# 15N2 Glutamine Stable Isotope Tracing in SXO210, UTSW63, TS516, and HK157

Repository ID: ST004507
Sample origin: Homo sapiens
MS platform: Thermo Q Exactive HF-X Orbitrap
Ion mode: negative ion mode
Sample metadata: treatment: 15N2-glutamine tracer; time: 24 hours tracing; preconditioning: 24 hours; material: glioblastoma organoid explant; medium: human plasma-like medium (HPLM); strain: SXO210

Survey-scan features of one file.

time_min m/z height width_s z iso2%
1.90 88.040 1.5e5 33 - -
1.90 135.029 1.0e5 16 - -
1.90 232.979 8.4e4 15 - -
1.92 185.118 5.6e5 19 - -
1.92 134.007 4.2e5 9 - -
1.92 473.282 1.7e5 14 - -
1.92 100.004 1.4e5 10 - -
1.92 321.210 1.3e5 18 - -
1.92 144.975 1.2e5 18 - -
1.94 211.097 6.0e5 10 - -
1.94 293.180 5.1e5 11 - -
1.94 173.118 4.6e5 9 - -
1.94 330.156 3.6e5 13 - -
1.94 298.943 3.5e5 11 - -
1.94 282.207 3.5e5 26 - -
1.94 164.980 3.0e5 24 - -
1.94 214.963 2.8e5 7 - -
1.94 141.092 2.5e5 13 - -
1.94 443.134 1.6e5 19 - -
1.94 307.264 1.4e5 30 - -
1.94 367.358 1.3e5 31 - -
1.94 486.380 1.3e5 26 - -
1.94 187.061 1.1e5 17 - -
1.94 226.108 8.6e4 7 - -
1.96 175.097 4.1e5 14 - -
1.96 197.049 2.5e5 13 - -
1.96 117.034 2.3e5 8 - -
1.96 173.949 2.1e5 24 - -
1.96 166.051 1.9e5 8 - -
1.96 153.092 1.9e5 30 - -
1.96 237.077 1.2e5 9 - -
1.96 279.163 1.1e5 18 - -
1.96 571.349 9.4e4 14 - -
1.96 585.328 9.3e4 13 - -
1.98 135.916 3.4e5 26 - -
1.98 312.291 2.4e5 8 - -
1.98 282.280 2.2e5 11 - -
1.98 243.124 2.0e5 28 - -
1.98 197.082 1.8e5 25 - -
1.98 165.023 1.5e5 13 - -
1.98 228.124 1.1e5 11 - -
1.98 292.086 1.1e5 7 - -
1.98 557.331 1.1e5 19 - -
1.98 243.087 9.8e4 15 - -
1.98 202.903 9.7e4 14 - -
2.00 163.076 5.6e5 9 - -
2.00 229.108 3.0e5 8 - -
2.00 215.165 2.7e5 14 - -
2.00 168.103 1.8e5 11 - -
2.00 204.904 1.5e5 58 - -
2.00 169.017 1.5e5 14 - -
2.00 151.903 1.3e5 10 - -
2.00 339.327 1.2e5 16 - -
2.00 75.962 1.2e5 21 - -
2.00 94.988 1.2e5 15 - -
2.00 484.364 1.2e5 11 - -
2.00 127.001 7.7e4 14 - -
2.02 270.207 5.9e5 13 - -
2.02 149.905 4.1e5 22 - -
2.02 151.043 2.8e5 8 - -
2.02 267.087 2.7e5 16 - -
2.02 74.007 1.7e5 5 - -
2.02 355.073 1.6e5 8 - -
2.02 149.945 1.5e5 18 - -
2.02 192.053 1.3e5 6 - -
2.02 175.948 1.2e5 9 - -
2.02 379.252 1.1e5 13 - -
2.02 736.529 1.1e5 10 - -
2.02 311.974 9.5e4 10 - -
2.02 204.913 8.1e4 9 - -
2.02 716.579 7.4e4 11 - -
2.02 88.988 7.0e4 10 - -
2.04 79.957 2.7e5 15 - -
2.04 231.087 9.9e4 9 - -
2.06 287.223 1.3e5 21 - -
2.06 289.129 8.0e4 8 - -
2.08 457.150 3.3e5 27 1 -
2.08 217.144 3.2e5 8 - -
2.08 158.871 2.7e5 23 - -
2.08 80.012 1.5e5 31 - -
2.08 255.124 1.3e5 15 - -
2.08 137.970 1.3e5 72 - -
2.08 239.129 1.3e5 11 - -
2.08 291.145 1.2e5 9 - -
2.08 304.236 1.1e5 8 - -
2.08 370.187 9.7e4 10 - -
2.08 200.912 7.8e4 6 - -
2.09 215.092 4.6e5 19 - -
2.09 185.082 3.3e5 26 - -
2.09 297.134 3.3e5 18 - -
2.09 189.113 2.1e5 15 - -
2.09 241.108 1.7e5 28 - -
2.09 160.868 1.6e5 18 - -
2.09 463.265 1.5e5 19 - -
2.09 752.559 1.4e5 26 - -
2.09 99.045 1.4e5 19 - -
2.09 218.070 1.4e5 11 - -
2.09 369.301 1.2e5 15 - -
2.09 320.099 1.0e5 8 - -
2.09 271.119 1.0e5 18 - -
2.09 846.623 9.9e4 19 - -
2.09 386.182 8.8e4 17 - -
2.09 331.264 8.6e4 13 - -
2.09 183.066 8.0e4 9 - -
2.11 179.038 6.3e5 7 - -
2.11 93.034 4.4e5 13 - -
2.11 253.217 3.9e5 23 - -
2.11 284.096 3.2e5 15 - -
2.11 173.082 2.5e5 26 - -
2.11 201.149 2.0e5 11 - -
2.11 151.903 1.5e5 17 - -
2.11 582.378 1.5e5 17 - -
2.11 437.267 1.1e5 6 - -
2.11 114.934 1.0e5 23 - -
2.11 280.236 1.0e5 8 - -
2.13 320.135 4.9e5 14 - -
2.13 256.192 2.7e5 10 - -
2.13 213.113 2.6e5 14 - -
2.13 269.103 2.2e5 18 - -
2.13 225.113 1.9e5 16 - -
2.13 181.017 1.8e5 8 - -
2.13 257.240 1.7e5 13 - -
2.13 142.996 1.4e5 10 - -
2.13 139.975 1.2e5 8 - -
2.13 580.362 1.1e5 8 - -
2.15 177.055 6.4e5 8 - -
2.15 155.035 1.6e5 22 - -
2.15 185.155 1.4e5 21 - -
2.15 172.998 1.2e5 8 - -
2.17 94.979 4.7e5 38 - -
2.17 162.019 4.1e5 15 - -
2.17 277.122 3.8e5 14 - -
2.17 775.548 1.9e5 16 - -
2.17 192.945 1.9e5 6 - -
2.17 256.091 1.8e5 11 - -
2.17 137.986 1.5e5 9 - -
2.17 333.207 1.4e5 25 - -
2.17 245.103 9.9e4 10 - -
2.17 329.176 9.0e4 10 - -
2.19 237.124 6.1e5 17 - -
2.19 185.045 4.3e5 14 - -
2.19 154.063 3.1e5 17 - -
2.19 154.087 3.1e5 14 - -
2.19 115.004 2.9e5 13 - -
2.19 165.015 2.5e5 29 - -
2.19 225.077 2.1e5 16 - -
2.19 307.112 2.0e5 11 - -
2.19 199.061 1.9e5 28 - -
2.19 435.252 1.8e5 18 - -
2.19 461.249 1.8e5 10 - -
2.19 513.289 1.5e5 14 - -
2.19 226.181 1.4e5 13 - -
2.19 351.221 1.4e5 24 - -
2.19 248.006 1.4e5 10 - -
2.19 228.205 1.4e5 15 - -
2.19 176.056 1.2e5 9 - -
2.19 255.308 1.1e5 18 - -
2.19 138.970 1.1e5 14 - -
2.19 179.071 9.4e4 11 - -
2.21 351.185 4.9e5 17 - -
2.21 155.004 4.6e5 32 - -
2.21 183.102 4.1e5 16 - -
2.21 155.004 3.7e5 10 - -
2.21 256.086 3.4e5 9 - -
2.21 210.064 3.2e5 11 - -
2.21 409.236 3.1e5 15 - -
2.21 240.160 2.9e5 11 - -
2.21 181.992 2.8e5 14 - -
2.21 203.129 2.5e5 8 - -
2.21 227.092 2.2e5 21 - -
2.21 379.216 2.1e5 15 - -
2.21 225.186 1.8e5 13 - -
2.21 215.056 1.7e5 23 - -
2.21 329.233 1.6e5 5 - -
2.21 172.061 1.6e5 10 - -
2.21 524.278 1.2e5 8 - -
2.21 167.026 1.1e5 14 - -
2.21 341.269 1.1e5 13 - -
2.21 219.066 9.8e4 9 - -
2.23 264.158 5.5e5 8 - -
2.23 199.097 4.6e5 9 - -
2.23 163.076 4.2e5 7 - -
2.23 184.002 4.0e5 7 - -
2.23 225.149 3.3e5 7 - -
2.23 122.022 2.4e5 66 - -
2.23 278.153 2.1e5 6 - -
2.23 280.132 1.8e5 9 - -
2.23 258.171 1.7e5 5 - -
2.23 254.080 1.4e5 8 - -
2.23 294.179 1.3e5 19 - -
2.23 530.302 1.3e5 9 - -
2.23 121.054 1.1e5 62 - -
2.23 442.162 9.2e4 6 - -
2.25 497.167 7.1e5 11 1 -
2.25 110.025 5.5e5 8 - -
2.25 473.145 4.4e5 14 1 -
2.25 187.134 3.9e5 8 - -
2.25 335.223 3.0e5 11 - -
2.25 161.035 2.8e5 6 - -
2.25 127.076 2.8e5 10 - -
